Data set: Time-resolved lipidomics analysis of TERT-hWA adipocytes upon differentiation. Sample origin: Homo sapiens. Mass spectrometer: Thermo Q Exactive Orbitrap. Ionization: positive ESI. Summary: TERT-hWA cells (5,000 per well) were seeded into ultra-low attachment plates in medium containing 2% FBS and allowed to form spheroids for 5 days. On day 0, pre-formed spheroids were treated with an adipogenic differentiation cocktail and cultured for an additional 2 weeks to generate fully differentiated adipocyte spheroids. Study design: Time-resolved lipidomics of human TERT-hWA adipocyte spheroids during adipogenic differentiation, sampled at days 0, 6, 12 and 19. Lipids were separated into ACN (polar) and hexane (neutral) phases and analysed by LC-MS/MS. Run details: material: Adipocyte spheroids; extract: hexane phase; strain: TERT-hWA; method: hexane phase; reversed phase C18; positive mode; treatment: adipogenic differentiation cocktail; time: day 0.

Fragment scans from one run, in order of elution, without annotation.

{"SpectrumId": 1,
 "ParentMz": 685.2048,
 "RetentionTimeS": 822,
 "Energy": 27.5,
 "ms2": [[73.0476,25],[90.9772,15],[91.0580,96],[97.0069,24],[133.1046,22],[167.0559,25],[216.9229,44],[218.9203,35],[221.0856,13],[225.0437,39],[226.0431,18],[226.9520,45],[239.0955,60],[240.0951,20],[285.0103,22],[286.0104,13],[299.0622,27],[345.0691,10],[355.0702,31],[356.0711,21],[359.0290,100],[360.0294,97],[402.0774,12],[416.1301,10],[419.0881,28],[420.0877,26],[429.0910,13],[430.0915,27]]}

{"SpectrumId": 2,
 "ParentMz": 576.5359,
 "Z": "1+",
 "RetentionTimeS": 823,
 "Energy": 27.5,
 "ms2": [[51.0446,31],[72.9421,25],[90.9774,37],[91.1141,32],[97.0056,100],[97.0090,67],[128.9540,39],[257.7678,29],[262.9647,29],[315.8905,29],[358.2515,32],[358.2742,33],[426.3514,31],[450.4850,30],[562.2120,38],[569.9503,36]]}

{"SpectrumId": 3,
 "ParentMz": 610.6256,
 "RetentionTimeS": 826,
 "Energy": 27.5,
 "ms2": [[73.0476,10],[91.0581,20],[97.0072,19],[133.1044,5],[167.0558,7],[228.9075,3],[228.9177,4],[239.0952,22],[256.8929,3],[281.2959,38],[282.2797,100],[285.0103,15],[299.0625,19],[299.3062,62],[309.3270,41],[310.3109,85],[327.3376,48],[345.0676,6],[355.0704,40],[356.0726,4],[373.0819,3],[415.0367,4],[415.1302,12],[418.9966,8],[547.5555,4],[565.5686,19]]}

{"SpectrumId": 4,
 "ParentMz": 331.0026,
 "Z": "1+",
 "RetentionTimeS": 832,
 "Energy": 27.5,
 "ms2": [[80.9485,5],[97.0065,3],[98.9848,100],[159.0421,21],[174.9925,7],[176.9896,15]]}

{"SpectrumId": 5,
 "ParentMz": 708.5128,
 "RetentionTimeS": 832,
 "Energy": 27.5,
 "ms2": [[55.0296,4],[96.9225,3],[97.0060,13],[97.0093,6],[181.1611,3],[216.9236,3],[226.9519,5],[232.8968,10],[232.9083,9],[242.9268,3],[300.8962,22],[368.8833,9],[439.2032,8],[446.0600,3],[495.2670,100],[496.1157,4],[537.3875,3],[551.3294,85],[555.3243,6],[607.3922,40],[611.3859,12],[663.4531,12],[667.4513,6]]}

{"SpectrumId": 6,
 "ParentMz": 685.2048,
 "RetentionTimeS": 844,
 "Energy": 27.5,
 "ms2": [[73.0476,25],[82.9456,14],[91.0580,88],[97.0067,18],[133.1048,22],[158.9642,16],[167.0559,43],[216.9233,53],[218.9201,43],[221.0843,14],[225.0429,37],[226.0427,11],[226.9517,58],[239.0953,61],[240.0963,22],[285.0106,23],[286.0126,14],[299.0626,28],[300.0636,14],[341.0179,13],[355.0714,23],[356.0724,32],[359.0287,86],[360.0291,100],[419.0870,12],[420.0880,27],[429.0902,13],[430.0905,23]]}

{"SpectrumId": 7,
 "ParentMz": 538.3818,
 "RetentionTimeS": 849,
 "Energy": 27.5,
 "ms2": [[80.9487,3],[97.0073,6],[167.0560,2],[216.9234,5],[223.0634,3],[281.2954,11],[282.2798,37],[282.2991,11],[283.2830,42],[299.0624,4],[299.3063,12],[300.3093,13],[379.4501,2],[523.3581,59],[538.3816,100]]}

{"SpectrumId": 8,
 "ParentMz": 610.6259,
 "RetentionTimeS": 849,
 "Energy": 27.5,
 "ms2": [[73.0476,15],[74.0972,7],[91.0581,40],[97.0056,7],[97.0089,13],[133.1046,10],[144.9273,5],[167.0558,16],[194.8692,5],[209.1027,8],[239.0953,43],[281.1419,6],[281.2956,40],[282.2796,99],[285.0101,37],[299.0622,33],[299.3061,63],[309.3275,39],[310.3109,100],[327.3373,56],[345.0682,10],[355.0706,79],[356.0722,8],[373.0817,7],[388.2791,5],[415.1284,20],[418.9961,16],[565.5685,27]]}

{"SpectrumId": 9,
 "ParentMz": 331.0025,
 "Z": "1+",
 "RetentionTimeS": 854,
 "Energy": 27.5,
 "ms2": [[80.9487,5],[97.0069,3],[98.9848,100],[100.9892,3],[159.0421,24],[174.9926,6],[176.9897,11],[237.0476,3]]}

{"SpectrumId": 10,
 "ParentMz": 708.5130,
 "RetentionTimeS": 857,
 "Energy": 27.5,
 "ms2": [[55.0296,4],[90.9772,4],[96.9224,5],[97.0073,11],[183.9239,3],[226.9512,6],[232.8974,7],[232.9082,12],[242.9255,5],[300.8961,25],[368.8831,7],[439.2045,13],[472.4852,3],[495.2670,100],[537.7194,3],[551.3302,84],[555.3253,13],[607.3926,42],[607.4793,4],[611.3878,9],[663.4539,11],[667.4468,4]]}

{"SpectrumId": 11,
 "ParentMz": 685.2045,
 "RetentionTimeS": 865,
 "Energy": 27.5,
 "ms2": [[73.0477,24],[90.9774,29],[91.0581,83],[97.0079,26],[133.1047,26],[158.9644,17],[167.0562,27],[209.1029,15],[216.9235,37],[218.9201,58],[221.0848,10],[225.0436,31],[226.0426,14],[226.9520,48],[239.0955,38],[240.0977,19],[285.0109,17],[299.0625,19],[300.0634,12],[355.0709,25],[356.0711,36],[359.0291,100],[360.0290,99],[419.0874,16],[419.9954,10],[420.0877,13],[430.0899,37],[638.1374,10]]}

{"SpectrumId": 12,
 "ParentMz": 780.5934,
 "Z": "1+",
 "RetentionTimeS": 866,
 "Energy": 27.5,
 "ms2": [[57.0707,9],[97.0070,4],[165.0913,5],[263.1074,3],[318.1621,19],[319.1698,41],[371.1286,30],[374.2247,14],[375.2322,21],[427.1914,100],[430.2877,23],[431.2953,30],[483.2543,15],[486.3510,6],[487.3584,18],[539.3155,4],[542.4126,12],[543.4210,10]]}

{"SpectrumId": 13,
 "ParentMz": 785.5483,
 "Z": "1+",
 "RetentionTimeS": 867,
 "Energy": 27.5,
 "ms2": [[90.9774,1],[97.0062,3],[97.0096,1],[228.8376,1],[770.5230,1],[785.5490,100]]}

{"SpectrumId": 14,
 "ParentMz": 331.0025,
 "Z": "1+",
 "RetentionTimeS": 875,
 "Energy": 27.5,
 "ms2": [[80.9485,4],[98.9848,100],[159.0421,25],[174.9925,6],[176.9896,13]]}

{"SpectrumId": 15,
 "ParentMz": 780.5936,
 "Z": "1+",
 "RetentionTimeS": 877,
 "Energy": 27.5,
 "ms2": [[57.0706,9],[90.9774,4],[97.0076,14],[165.0915,6],[191.1435,6],[263.1068,5],[318.1621,18],[319.1700,41],[371.1288,25],[374.2247,14],[375.2326,23],[427.1915,100],[430.2878,21],[431.2957,34],[483.2541,19],[486.3489,6],[487.3588,16],[539.3154,3],[542.4133,13],[543.4213,12]]}

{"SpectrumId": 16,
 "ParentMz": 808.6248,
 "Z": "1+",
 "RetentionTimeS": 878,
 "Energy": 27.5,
 "ms2": [[68.9231,12],[80.9485,27],[90.9773,44],[97.0067,47],[123.8321,13],[128.9539,34],[158.9644,17],[185.8426,15],[216.9231,100],[218.1576,15],[226.9521,53],[264.9287,67],[274.8820,19],[319.1689,18],[342.8690,20],[427.1915,34],[433.4478,16],[506.8568,16],[536.9341,15]]}

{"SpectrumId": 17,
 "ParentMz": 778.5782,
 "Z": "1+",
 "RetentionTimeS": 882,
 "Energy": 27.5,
 "ms2": [[57.0707,12],[165.0914,4],[369.1129,8],[373.2168,11],[425.1758,17],[428.2720,18],[429.2799,28],[481.2386,25],[484.3348,100],[485.3426,18],[537.3015,12],[540.3976,36],[593.3640,9],[649.4258,5]]}

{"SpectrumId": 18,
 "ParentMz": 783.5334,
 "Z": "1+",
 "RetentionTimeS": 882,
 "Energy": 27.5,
 "ms2": [[87.0565,2],[87.0596,4],[97.0065,1],[783.5339,100]]}

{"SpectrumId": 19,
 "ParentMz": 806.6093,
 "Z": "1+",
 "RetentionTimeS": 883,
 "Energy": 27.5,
 "ms2": [[57.0694,4],[57.0707,10],[90.9773,9],[91.9689,3],[97.0073,10],[153.1959,3],[158.9646,4],[165.0914,5],[216.9231,8],[226.9516,7],[228.2021,3],[323.9666,4],[369.1131,9],[373.2166,8],[425.1761,21],[428.1934,3],[428.2715,20],[429.2783,28],[474.9760,4],[481.2385,24],[484.3347,100],[485.3416,22],[537.2999,14],[540.3973,39],[593.3628,11],[601.2298,3],[649.4256,11],[770.3712,4]]}

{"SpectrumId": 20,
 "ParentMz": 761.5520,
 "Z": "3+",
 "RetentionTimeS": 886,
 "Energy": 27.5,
 "ms2": [[369.1131,4],[373.2170,8],[425.1758,14],[428.2722,14],[429.2799,26],[481.2386,28],[484.3349,100],[485.3426,25],[537.3015,18],[540.3976,39],[593.3639,13],[649.4266,9]]}

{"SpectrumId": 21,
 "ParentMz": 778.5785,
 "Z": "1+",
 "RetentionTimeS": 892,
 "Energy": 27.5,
 "ms2": [[57.0707,12],[165.0913,5],[369.1125,8],[373.2167,10],[425.1757,17],[428.2720,18],[429.2798,23],[481.2384,23],[484.3348,100],[485.3426,18],[537.3013,14],[540.3975,34],[593.3640,8],[649.4264,5]]}

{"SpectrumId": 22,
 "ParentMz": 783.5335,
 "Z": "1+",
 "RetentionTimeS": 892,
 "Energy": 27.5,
 "ms2": [[87.0565,2],[87.0595,4],[783.5335,100]]}

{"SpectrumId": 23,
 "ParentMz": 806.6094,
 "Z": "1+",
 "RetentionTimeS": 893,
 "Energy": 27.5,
 "ms2": [[57.0707,9],[90.9773,11],[97.0070,18],[106.0554,4],[158.9645,4],[208.2447,4],[226.9524,7],[232.0722,5],[235.7679,4],[254.9735,4],[326.2572,4],[369.1136,10],[373.2155,9],[381.7992,4],[425.1756,14],[428.2717,17],[429.2792,26],[481.2371,19],[484.3347,100],[485.3413,14],[530.4815,4],[537.3021,20],[540.3976,31],[593.3633,10],[649.4249,11],[652.4415,5],[734.1053,4],[806.5974,13]]}

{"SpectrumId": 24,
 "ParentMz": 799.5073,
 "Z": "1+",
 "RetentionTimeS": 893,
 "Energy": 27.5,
 "ms2": [[59.0401,3],[85.9488,3],[90.9773,12],[97.0074,9],[112.1152,3],[158.9645,6],[173.0604,3],[216.9238,4],[226.9521,12],[238.2778,3],[263.7104,3],[486.5593,3],[494.5785,4],[751.7531,3],[799.5072,100]]}

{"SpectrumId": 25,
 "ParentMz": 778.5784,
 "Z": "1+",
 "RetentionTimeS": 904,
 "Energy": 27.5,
 "ms2": [[57.0707,11],[90.9773,7],[97.0073,9],[116.1439,7],[158.9646,3],[226.9520,5],[241.0925,3],[369.1121,6],[373.2164,9],[425.1761,17],[428.2720,16],[429.2807,25],[481.2388,23],[484.3346,100],[485.3432,16],[537.3017,14],[540.3979,37],[593.3616,6],[649.4260,5]]}

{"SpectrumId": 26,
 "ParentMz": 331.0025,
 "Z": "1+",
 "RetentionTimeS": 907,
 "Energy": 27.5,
 "ms2": [[80.9485,3],[98.9848,100],[159.0421,25],[174.9926,8],[176.9896,13],[237.0476,3]]}

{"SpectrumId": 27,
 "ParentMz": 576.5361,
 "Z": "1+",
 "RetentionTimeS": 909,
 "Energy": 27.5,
 "ms2": [[73.0293,50],[90.9773,58],[91.9918,50],[97.0062,100],[128.9540,68],[133.0864,61],[165.9505,45],[192.9303,49],[240.7925,57]]}

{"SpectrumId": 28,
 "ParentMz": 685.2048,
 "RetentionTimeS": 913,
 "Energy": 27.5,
 "ms2": [[73.0474,20],[82.9457,18],[90.9773,29],[91.0580,84],[97.0053,18],[97.0087,28],[158.9645,21],[167.0561,39],[216.9235,37],[218.9199,47],[225.0440,36],[226.0439,16],[226.9519,63],[239.0954,49],[240.0959,25],[285.0103,16],[299.0628,23],[300.0637,14],[344.8651,13],[355.0713,39],[356.0714,32],[359.0297,100],[360.0289,83],[418.9981,14],[419.0882,26],[420.0880,31],[429.0892,18],[430.0916,30]]}

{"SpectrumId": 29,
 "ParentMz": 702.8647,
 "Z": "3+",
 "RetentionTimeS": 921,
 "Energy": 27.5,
 "ms2": [[158.9643,11],[226.9519,100],[294.9390,5],[362.9269,21],[430.9144,7]]}

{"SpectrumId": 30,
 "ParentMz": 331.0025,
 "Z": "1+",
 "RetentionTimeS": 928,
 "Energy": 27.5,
 "ms2": [[80.9486,3],[97.0075,7],[98.9848,100],[159.0421,26],[174.9925,8],[176.9896,14],[237.0473,3]]}

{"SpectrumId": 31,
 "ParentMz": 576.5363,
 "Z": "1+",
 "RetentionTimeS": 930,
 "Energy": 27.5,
 "ms2": [[87.9515,15],[97.0068,100],[128.9533,23],[151.8608,13],[233.7745,16],[261.2747,17],[289.0359,18],[356.3105,18],[385.0450,17],[403.0235,17],[451.7057,17],[462.3810,17],[523.8935,21],[540.3496,16]]}

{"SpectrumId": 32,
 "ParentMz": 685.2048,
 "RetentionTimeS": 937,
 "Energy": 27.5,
 "ms2": [[66.0794,16],[66.0813,100],[73.0476,26],[80.9486,11],[90.9774,23],[91.0581,68],[97.0069,37],[133.1048,24],[149.0455,15],[158.9643,21],[167.0560,34],[209.1032,15],[216.9235,43],[218.9205,42],[225.0437,31],[226.9520,62],[239.0954,53],[240.0960,32],[285.0100,26],[299.0616,12],[300.0630,22],[355.0711,26],[356.0715,39],[359.0292,96],[360.0290,100],[420.0860,20],[429.0899,15],[430.0916,19]]}

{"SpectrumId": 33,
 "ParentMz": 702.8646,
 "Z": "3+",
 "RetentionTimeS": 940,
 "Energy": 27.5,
 "ms2": [[158.9644,13],[226.9519,100],[294.9395,6],[362.9268,22],[430.9151,6]]}

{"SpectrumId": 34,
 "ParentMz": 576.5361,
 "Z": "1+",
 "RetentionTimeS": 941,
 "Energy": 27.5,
 "ms2": [[61.9432,15],[62.9270,15],[63.9720,16],[75.0155,14],[89.0603,18],[97.0070,100],[125.0863,15],[128.9538,23],[138.1122,20],[183.1077,15],[486.0664,18]]}

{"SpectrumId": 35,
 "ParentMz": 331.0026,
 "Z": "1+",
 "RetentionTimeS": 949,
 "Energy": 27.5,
 "ms2": [[80.9485,3],[98.9848,100],[159.0420,25],[174.9928,6],[176.9897,10],[216.0869,3]]}

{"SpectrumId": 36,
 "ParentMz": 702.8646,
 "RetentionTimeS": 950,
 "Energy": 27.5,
 "ms2": [[89.0604,6],[90.9772,14],[133.0863,5],[158.9643,22],[226.9518,100],[294.9404,4],[362.9262,6]]}

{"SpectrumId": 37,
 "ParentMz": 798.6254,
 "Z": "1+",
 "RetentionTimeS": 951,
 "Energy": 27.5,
 "ms2": [[57.0708,50],[97.0083,6],[173.0603,13],[229.1227,100],[243.1747,7],[264.9287,4],[285.1856,18],[297.1853,9],[311.2378,5],[313.1800,3],[315.1964,4],[325.1805,3],[353.2484,10],[369.2434,5],[399.1807,6],[455.2435,25],[511.3069,11]]}

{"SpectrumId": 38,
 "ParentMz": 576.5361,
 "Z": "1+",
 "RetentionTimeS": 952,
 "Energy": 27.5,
 "ms2": [[66.9782,41],[97.0067,100],[97.0094,49],[109.0454,46],[128.9535,52],[141.1174,43],[234.9963,47],[246.1427,37],[276.9530,47],[393.0529,49],[517.1418,49]]}

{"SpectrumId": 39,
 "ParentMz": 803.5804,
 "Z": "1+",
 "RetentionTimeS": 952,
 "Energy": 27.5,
 "ms2": [[90.9774,1],[97.0080,4],[99.9750,1],[101.0311,1],[109.9937,1],[158.9647,2],[215.8095,1],[224.8669,1],[226.9523,1],[276.2345,1],[366.2609,1],[375.4160,1],[413.2666,4],[470.8982,1],[596.6917,1],[605.4553,1],[609.6411,1],[654.0621,1],[747.5185,9],[769.3468,1],[803.5809,100]]}

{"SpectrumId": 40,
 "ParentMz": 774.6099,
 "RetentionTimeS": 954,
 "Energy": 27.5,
 "ms2": [[86.0650,2],[86.0680,4],[90.9772,1],[91.0580,1],[97.0063,1],[111.0920,1],[158.9646,1],[167.0560,2],[209.1031,1],[225.0435,3],[226.0443,1],[226.9523,1],[227.0407,1],[239.0952,3],[240.0967,1],[241.0922,1],[295.1042,1],[299.0628,1],[355.0717,1],[774.6101,100]]}

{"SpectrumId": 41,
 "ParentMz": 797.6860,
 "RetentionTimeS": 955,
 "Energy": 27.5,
 "ms2": [[57.0708,100],[58.0741,12],[90.9773,21],[97.0064,16],[239.0708,15],[257.0817,21],[295.1331,17],[309.1853,36],[310.1885,25],[313.1445,15],[314.1479,15],[351.1961,16],[365.2477,50],[366.2513,48],[369.2058,15],[370.2100,19],[408.2621,20],[422.3133,16],[425.2683,12],[426.2714,23],[481.3320,18],[482.3364,27],[566.4282,22],[621.4871,15],[622.4920,69],[677.5486,17],[678.5544,90],[734.6172,86]]}

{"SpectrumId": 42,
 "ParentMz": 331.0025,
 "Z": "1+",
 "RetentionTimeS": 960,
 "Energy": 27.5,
 "ms2": [[80.9486,4],[98.9848,100],[159.0421,26],[174.9926,6],[176.9897,12]]}

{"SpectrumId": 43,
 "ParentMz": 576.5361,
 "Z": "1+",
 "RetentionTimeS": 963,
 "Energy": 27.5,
 "ms2": [[97.0083,100],[128.9538,22],[186.1563,15],[229.1288,21],[229.1397,20],[253.9536,16],[467.4124,14],[527.7270,15]]}

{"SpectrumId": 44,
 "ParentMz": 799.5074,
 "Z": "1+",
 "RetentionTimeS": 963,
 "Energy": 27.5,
 "ms2": [[57.0708,66],[58.0742,11],[90.9773,43],[97.0067,68],[158.9645,32],[216.9228,12],[226.9519,31],[229.1227,100],[230.1267,40],[286.1891,15],[312.2401,13],[323.0606,10],[353.1220,9],[356.1956,11],[440.1388,9],[455.2440,26],[456.2474,27],[511.3080,11],[541.1321,11],[633.9133,10],[757.8804,12],[799.5042,31]]}

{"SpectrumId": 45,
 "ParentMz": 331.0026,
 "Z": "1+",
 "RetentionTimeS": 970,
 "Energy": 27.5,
 "ms2": [[80.9486,4],[98.9848,100],[116.9952,3],[159.0420,28],[174.9925,6],[176.9895,12]]}

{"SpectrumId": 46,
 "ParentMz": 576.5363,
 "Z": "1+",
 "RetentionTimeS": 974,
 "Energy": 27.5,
 "ms2": [[64.0504,29],[65.9117,28],[67.0765,26],[84.1197,27],[90.9772,34],[96.0813,30],[97.0070,100],[204.1676,33],[353.0560,37],[502.2080,35],[566.3762,34]]}

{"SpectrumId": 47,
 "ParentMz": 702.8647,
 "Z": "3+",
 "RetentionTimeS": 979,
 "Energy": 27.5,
 "ms2": [[158.9644,11],[226.9519,100],[283.2636,6],[294.9391,6],[362.9270,19],[430.9146,5]]}

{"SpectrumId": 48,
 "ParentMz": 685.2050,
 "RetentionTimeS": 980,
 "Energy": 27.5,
 "ms2": [[73.0476,27],[90.9772,28],[91.0581,100],[97.0081,22],[133.1046,21],[149.0454,16],[158.9647,24],[167.0559,40],[209.1022,16],[216.9231,67],[218.9203,56],[225.0435,34],[226.0434,16],[226.9519,71],[239.0951,56],[240.0960,22],[285.0106,27],[299.0626,23],[300.0630,14],[341.0179,13],[355.0708,48],[356.0718,17],[359.0287,94],[360.0294,97],[402.0757,14],[420.0883,23],[429.0891,30],[430.0905,30]]}

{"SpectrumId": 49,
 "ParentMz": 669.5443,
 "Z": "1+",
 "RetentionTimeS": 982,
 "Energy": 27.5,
 "ms2": [[60.0453,11],[89.0301,8],[90.9771,8],[97.0062,17],[97.0089,11],[98.8632,9],[133.9149,9],[134.8242,9],[148.0356,8],[165.0891,15],[179.1047,26],[193.1202,15],[221.1520,17],[235.1676,15],[243.1363,67],[249.1833,12],[263.1985,18],[277.2142,13],[291.2300,21],[303.1937,29],[305.2468,10],[400.2482,8],[407.4230,9],[438.1009,9],[446.3200,9],[511.3769,100],[553.4242,13],[651.6485,12]]}

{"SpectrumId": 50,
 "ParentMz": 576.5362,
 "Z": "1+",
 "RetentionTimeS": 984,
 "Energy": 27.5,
 "ms2": [[97.0057,100],[114.9859,43],[116.0661,60],[128.9537,52],[211.9258,47],[244.8657,47],[321.1651,51],[349.0561,61],[354.4018,54],[539.8658,55]]}

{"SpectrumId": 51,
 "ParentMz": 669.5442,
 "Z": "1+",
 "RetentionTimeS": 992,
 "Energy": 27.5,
 "ms2": [[79.8725,8],[87.9866,8],[90.9772,11],[95.1102,10],[97.0068,31],[179.1046,14],[221.1515,13],[226.9518,14],[235.1675,22],[243.1360,100],[249.1833,16],[263.1985,20],[291.2299,26],[303.1930,21],[325.0453,10],[374.2237,11],[481.3161,11],[496.9001,10],[506.1070,9],[511.3773,100],[515.5110,10],[593.9489,10],[624.1312,12]]}
